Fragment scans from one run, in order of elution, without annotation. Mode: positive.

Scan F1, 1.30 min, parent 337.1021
183.099 999

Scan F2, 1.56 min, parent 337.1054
114.862 310
181.083 431
239.038 603
302.074 913
313.155 999

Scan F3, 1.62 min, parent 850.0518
185.956 51
227.931 153
243.948 110
255.953 148
256.934 72
292.889 74
299.930 74
301.143 92
330.977 107
337.952 110
339.948 169
359.026 140
361.009 77
391.939 64
435.953 153
471.966 110
511.162 105
535.621 54
543.970 146
552.009 84
552.039 107
583.961 146
636.969 87
675.915 130
675.976 284
676.954 102
677.012 97
688.685 49
807.864 79
807.993 999
808.063 105
808.328 49
808.536 61
808.869 54
808.995 171
810.003 59

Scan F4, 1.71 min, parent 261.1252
188.793 84
224.085 102
226.906 56
245.036 56
261.122 999

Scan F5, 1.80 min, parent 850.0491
143.907 149
162.195 73
176.970 40
201.788 60
238.965 162
243.926 103
245.937 142
306.819 60
319.895 139
319.934 189
339.928 119
346.001 189
348.974 116
359.944 132
371.993 132
410.993 334
411.933 215
451.954 79
523.947 192
543.958 96
563.945 241
605.091 86
607.064 89
655.973 69
675.913 139
675.968 275
676.028 99
679.158 56
807.698 106
807.842 60
808.002 999
808.955 169
809.005 483
850.039 304

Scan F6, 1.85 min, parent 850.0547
128.927 62
221.943 146
227.904 146
252.089 62
277.877 62
303.003 139
319.929 208
339.960 163
341.894 198
345.969 80
353.839 132
412.314 62
471.989 76
510.157 62
530.156 66
543.883 170
552.004 142
563.932 156
563.972 132
569.084 97
572.202 62
576.111 62
627.308 118
637.756 62
651.345 62
655.981 135
674.387 87
675.979 97
790.024 153
807.866 125
808.002 999
808.938 406
809.015 236
810.847 83
838.880 80
844.501 62

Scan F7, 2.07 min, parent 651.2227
149.024 22
161.056 64
197.073 24
259.039 50
263.178 39
291.092 165
335.136 57
336.060 40
337.066 143
337.106 999
338.114 141
339.132 81
361.438 22
365.134 52
386.274 22
419.110 45
449.147 22
451.771 22
467.059 47
485.121 86
554.612 22
572.492 22
595.746 22
610.200 22
649.292 46

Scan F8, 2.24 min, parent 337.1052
125.971 36
167.972 36
171.934 36
184.004 36
184.895 36
195.127 36
197.100 83
239.020 89
247.075 109
269.098 95
290.109 36
335.182 133
337.105 999

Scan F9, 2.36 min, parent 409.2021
167.082 179
168.019 146
175.078 125
181.121 67
233.074 184
234.068 115
237.107 105
241.112 172
253.069 149
270.082 131
278.164 87
309.114 133
380.348 46
391.198 310
403.187 46
407.119 92
407.179 97
409.198 999

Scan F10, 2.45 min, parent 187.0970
105.068 117
141.097 126
145.855 31
157.115 155
169.083 176
170.080 107
171.095 100
187.100 999

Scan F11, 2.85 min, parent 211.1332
95.030 168
95.075 197
99.045 197
100.049 187
105.037 657
105.065 230
123.075 187
123.114 161
124.146 59
140.033 151
141.088 168
149.061 999
165.056 138
180.089 184
183.122 177
193.067 181
193.091 118
193.121 250
194.127 200

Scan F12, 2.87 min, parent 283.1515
105.038 254
123.041 999
137.047 219
149.122 179
163.070 318
167.105 368
171.067 343
181.051 224
183.107 368
184.112 229
185.138 159
189.093 169
190.043 328
195.107 224
203.110 258
205.127 258
205.180 114
207.026 204
209.068 199
218.115 169
225.081 427
225.114 482
237.091 184
247.136 268
247.197 378
249.119 333
249.184 254
251.132 169
263.242 154
265.146 418
265.184 283
266.144 219
267.215 209
277.089 219
281.084 169
281.111 244

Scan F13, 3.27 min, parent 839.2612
181.049 999
185.082 553
185.136 145
200.062 161
211.091 183
211.150 200
222.110 142
237.119 148
275.100 131
293.107 142
293.183 140
309.176 140
311.099 137
313.033 150
313.094 378
314.185 172
317.067 159
325.099 230
343.094 375
377.206 167
433.196 172
467.213 189
473.170 183
492.193 159
501.106 142
509.172 438
509.236 175
527.184 203
544.898 164
600.182 131
657.175 153
821.245 156
825.263 170
835.475 183
836.040 140
836.445 145

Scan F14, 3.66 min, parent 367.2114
93.076 132
95.960 115
99.026 130
102.090 115
105.033 126
105.047 107
125.094 119
126.087 141
161.129 145
165.036 119
165.113 105
167.107 192
169.120 122
176.092 109
193.125 169
213.099 111
219.011 117
221.100 111
223.135 132
233.032 128
233.159 122
249.135 143
251.132 107
271.065 107
291.187 115
293.199 166
332.187 109
333.110 111
348.230 160
349.194 164
350.211 166
351.168 109
351.228 132
364.253 132
365.137 999
365.195 664

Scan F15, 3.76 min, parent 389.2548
94.071 284
97.066 264
107.044 269
136.124 269
145.071 343
149.014 299
150.143 245
155.105 632
159.044 362
163.031 250
175.142 284
192.111 250
195.064 338
197.116 284
206.087 377
211.128 264
217.031 255
217.075 294
235.081 299
247.084 475
249.097 250
273.075 264
293.074 524
304.073 392
335.213 250
335.236 245
337.112 750
342.181 245
353.218 402
369.018 318
369.142 377
372.146 245
387.157 592
387.203 289
387.238 999
389.259 769

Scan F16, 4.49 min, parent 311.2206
95.085 158
116.023 390
118.034 282
119.088 153
139.108 161
143.109 161
163.137 163
166.956 999
167.142 155
167.964 153
184.968 308
191.041 211
195.086 161
196.158 158
200.142 185
205.118 185
206.126 195
211.172 177
223.014 258
233.147 248
254.063 469
275.185 427
276.210 166
277.213 174
279.076 332
281.079 190
291.207 290
293.130 198
293.165 179
293.211 807
294.208 174
295.184 385
300.143 177
309.158 185
309.217 195
311.216 524

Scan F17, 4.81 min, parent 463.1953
97.068 18
105.027 18
121.113 23
125.096 22
150.064 18
155.062 19
163.073 25
212.161 19
233.074 27
234.074 22
237.152 18
241.142 43
245.136 32
255.162 50
259.157 18
269.134 24
273.160 24
277.144 17
277.176 26
281.228 21
327.147 17
347.064 19
347.114 119
355.133 17
377.158 17
381.282 17
426.262 18
443.127 22
443.224 32
443.272 72
444.288 30
460.330 39
461.251 31
461.296 28
461.316 24
463.191 999

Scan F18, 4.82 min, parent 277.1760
93.073 106
107.085 65
115.046 102
117.061 67
125.087 81
134.053 91
135.110 108
145.070 55
149.092 84
151.128 87
155.097 68
176.052 58
177.161 56
181.858 27
183.103 47
195.019 61
205.085 116
218.095 43
219.206 49
227.963 79
233.176 78
237.056 75
241.200 71
243.213 55
249.029 33
257.129 106
259.201 90
277.177 999

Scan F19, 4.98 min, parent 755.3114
165.061 53
171.109 48
173.102 65
189.174 53
195.113 121
205.031 57
213.065 47
224.089 50
235.138 59
245.133 54
253.160 185
254.166 83
295.181 75
313.183 98
347.171 46
359.063 49
361.167 49
389.181 49
395.202 66
396.190 56
428.152 50
442.140 46
511.160 61
515.220 73
575.211 70
575.244 110
635.134 46
635.273 116
636.291 60
662.364 50
695.286 447
697.282 59
697.835 56
711.964 141
753.397 73
755.315 999

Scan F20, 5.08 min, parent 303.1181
93.067 535
109.099 618
111.047 505
149.116 340
169.122 185
171.015 443
171.093 494
179.110 648
179.183 772
195.071 679
219.102 659
222.931 196
237.188 257
245.104 566
249.227 741
250.210 350
256.233 371
259.156 896
265.216 474
267.230 999
273.066 340
285.055 474
287.152 422
301.151 412
301.201 381
301.265 453
301.340 474

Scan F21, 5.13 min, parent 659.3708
137.059 283
163.073 260
163.110 297
168.112 311
171.099 325
207.097 302
209.073 372
211.082 376
227.060 321
227.133 962
239.116 362
245.065 283
251.169 297
265.154 428
279.240 307
284.172 274
291.113 270
298.273 372
303.103 325
309.146 283
316.286 999
335.192 335
337.073 386
337.103 637
338.134 325
341.139 492
365.099 279
389.140 367
402.221 297
419.256 418
444.210 344
509.318 283
514.339 297
621.290 325
623.125 297
623.344 395

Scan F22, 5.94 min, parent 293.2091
111.118 84
116.885 21
123.042 16
123.117 69
125.101 65
139.070 64
141.118 41
150.039 74
151.100 57
151.142 54
159.117 66
165.083 42
175.109 69
183.134 14
193.119 15
194.112 33
198.196 72
222.151 56
247.193 45
257.137 58
259.198 22
270.054 37
273.180 31
275.204 169
276.213 55
277.216 164
291.201 51
293.207 999

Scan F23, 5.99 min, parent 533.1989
102.070 60
105.007 58
105.032 568
133.079 61
163.078 773
164.078 192
175.097 72
179.004 59
191.059 60
191.106 80
197.013 183
213.108 83
215.017 84
227.127 113
305.029 57
307.086 60
333.209 59
341.065 64
359.072 77
362.128 999
363.137 238
364.132 72
387.186 65
399.076 68
399.112 106
415.283 62
503.014 80
503.135 957
504.092 129
504.141 472
505.150 69
513.290 73
515.355 64
521.156 68
522.146 63
531.344 238

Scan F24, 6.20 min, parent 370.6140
105.032 477
111.115 199
139.143 148
160.992 74
163.074 999
164.077 211
177.170 99
231.099 94
239.075 125
239.095 208
282.034 87
295.149 87
311.208 38
312.047 125
315.223 92
333.236 107
335.265 273
336.308 83
337.319 105
351.252 74
352.250 54
353.249 157
353.306 105
354.218 114
355.322 336
367.972 40
368.084 92
368.277 121

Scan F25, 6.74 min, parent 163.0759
105.012 999
105.029 627
106.024 354

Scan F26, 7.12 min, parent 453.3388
102.908 28
109.099 28
121.093 37
123.081 30
125.129 28
129.098 27
155.096 32
164.051 26
165.079 35
173.094 32
177.143 32
197.124 25
205.162 131
207.164 31
215.142 36
229.147 44
233.155 125
234.159 36
235.136 27
237.102 33
239.157 48
247.172 106
248.183 27
267.100 29
342.248 27
395.180 25
414.267 31
435.285 45
435.328 147
435.376 99
436.350 26
437.301 44
451.132 45
451.182 41
451.265 999
451.342 54

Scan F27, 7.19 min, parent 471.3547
123.036 173
127.115 159
135.081 239
151.056 229
151.146 166
155.138 166
161.063 222
171.102 524
177.161 365
179.177 209
189.060 176
189.109 999
201.127 236
203.111 159
215.087 182
215.122 179
219.130 182
261.087 760
265.172 212
267.189 159
269.135 216
271.180 179
289.265 345
299.249 159
307.129 163
339.267 246
341.147 166
367.270 212
411.356 249
419.329 189
423.330 156
432.398 163
434.379 159
452.278 163
453.350 358
469.328 514

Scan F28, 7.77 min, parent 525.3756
99.042 18
105.030 26
155.094 16
161.092 23
179.097 19
181.126 15
189.164 21
192.185 14
207.087 15
207.114 16
207.137 24
208.181 16
223.056 14
235.132 16
239.063 12
261.146 14
279.134 14
284.148 23
316.140 22
323.156 14
325.274 14
371.174 13
415.248 21
429.267 22
435.307 16
459.553 12
487.346 11
487.376 12
495.380 15
506.402 12
507.379 15
522.358 12
523.249 13
523.289 13
523.363 48
525.374 999

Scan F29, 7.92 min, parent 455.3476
109.087 200
125.063 165
137.132 153
149.068 188
161.134 127
163.142 139
191.180 151
195.144 136
205.195 162
207.152 165
217.140 168
219.169 174
225.176 156
226.167 174
227.182 269
229.191 142
231.210 177
251.133 148
261.186 127
279.202 197
281.208 240
282.196 136
323.251 162
327.215 206
341.330 139
350.260 151
381.194 133
395.358 145
413.294 145
413.386 455
435.297 130
435.398 182
437.345 469
439.421 148
453.356 177
455.345 999

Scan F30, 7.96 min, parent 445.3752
97.058 180
97.107 363
113.135 236
123.119 203
133.106 200
156.094 193
171.113 310
191.104 233
191.171 316
205.116 173
219.121 206
225.165 186
241.143 253
249.234 326
257.226 170
272.177 183
272.192 196
286.192 250
293.230 223
297.228 293
325.253 186
333.067 196
341.316 190
341.341 240
351.318 186
355.220 200
360.294 173
390.166 183
399.356 290
409.308 273
425.362 316
427.327 699
428.358 333
443.246 236
443.274 233
443.331 999

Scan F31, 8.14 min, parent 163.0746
105.035 999
135.885 187

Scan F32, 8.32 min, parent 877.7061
175.147 108
176.117 85
217.118 88
220.139 99
232.136 99
246.195 114
259.138 79
283.193 101
283.241 177
284.084 87
284.271 88
295.189 81
335.233 96
339.306 124
349.109 90
381.175 81
396.267 81
408.349 79
439.269 124
439.353 999
440.365 390
441.336 155
441.364 110
455.248 88
493.394 144
495.367 106
555.447 81
563.283 94
658.430 106
678.569 85
701.405 81
732.482 88
735.483 117
874.550 103
875.578 153
876.074 81

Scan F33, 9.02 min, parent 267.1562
98.969 171
146.013 64
169.108 196
182.195 68
209.132 121
235.067 246
249.959 64
250.152 300
267.156 999

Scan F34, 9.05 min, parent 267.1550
153.080 24
179.073 64
182.176 24
230.805 24
249.145 150
265.145 76
267.157 999

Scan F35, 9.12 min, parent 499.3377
77.989 37
99.083 221
103.046 37
105.899 37
158.124 106
161.088 40
215.108 100
243.142 131
259.241 96
261.109 142
265.111 67
265.167 123
270.978 87
315.274 77
336.128 37
362.809 100
415.228 114
458.372 96
462.377 108
497.272 48
497.403 142
499.343 999

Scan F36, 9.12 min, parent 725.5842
158.133 57
173.156 49
199.167 112
200.175 40
203.147 46
213.110 52
248.094 48
262.219 35
265.135 39
273.824 37
281.205 46
310.207 39
327.082 53
328.078 35
365.143 39
371.212 40
371.327 39
383.282 39
385.339 51
397.375 65
398.293 57
399.754 44
424.168 37
440.205 83
444.352 34
530.509 36
603.921 48
607.391 39
663.448 73
669.553 41
679.409 35
685.423 70
706.584 48
723.539 149
723.589 120
725.583 999

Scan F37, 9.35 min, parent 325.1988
119.908 485
138.017 250
154.877 999
156.162 250
164.209 236
179.195 250
244.812 264
247.143 624
248.086 458
261.890 791
283.025 721
285.040 458
323.158 472

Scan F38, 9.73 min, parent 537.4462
99.113 30
103.883 30
197.084 145
197.230 31
233.112 96
285.109 74
289.293 73
298.704 30
304.174 71
314.683 30
325.198 115
336.305 31
350.807 66
363.734 54
408.806 76
409.754 59
410.740 33
444.526 30
467.894 30
489.817 54
497.015 139
519.345 81
519.504 53
530.145 71
534.480 68
535.483 69
537.451 999

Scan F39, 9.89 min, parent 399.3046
78.932 55
144.898 59
162.884 59
184.069 59
198.130 55
261.111 179
261.262 151
273.994 55
275.064 185
284.809 136
295.037 77
323.142 46
337.104 213
337.907 49
347.082 55
374.060 59
377.371 55
397.006 117
397.301 139
397.331 166
397.375 130
399.305 999

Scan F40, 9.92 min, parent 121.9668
103.951 116
105.070 188
121.970 999

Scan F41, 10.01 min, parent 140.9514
88.899 50
88.955 59
90.949 119
95.973 67
96.975 33
97.968 113
99.948 41
100.929 45
107.950 58
109.003 41
113.963 188
114.956 65
115.980 41
117.959 50
118.945 82
119.955 26
121.956 83
125.959 160
128.948 67
129.978 36
130.963 82
130.979 51
131.931 57
131.974 567
133.982 66
140.951 999

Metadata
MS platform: maXis
Run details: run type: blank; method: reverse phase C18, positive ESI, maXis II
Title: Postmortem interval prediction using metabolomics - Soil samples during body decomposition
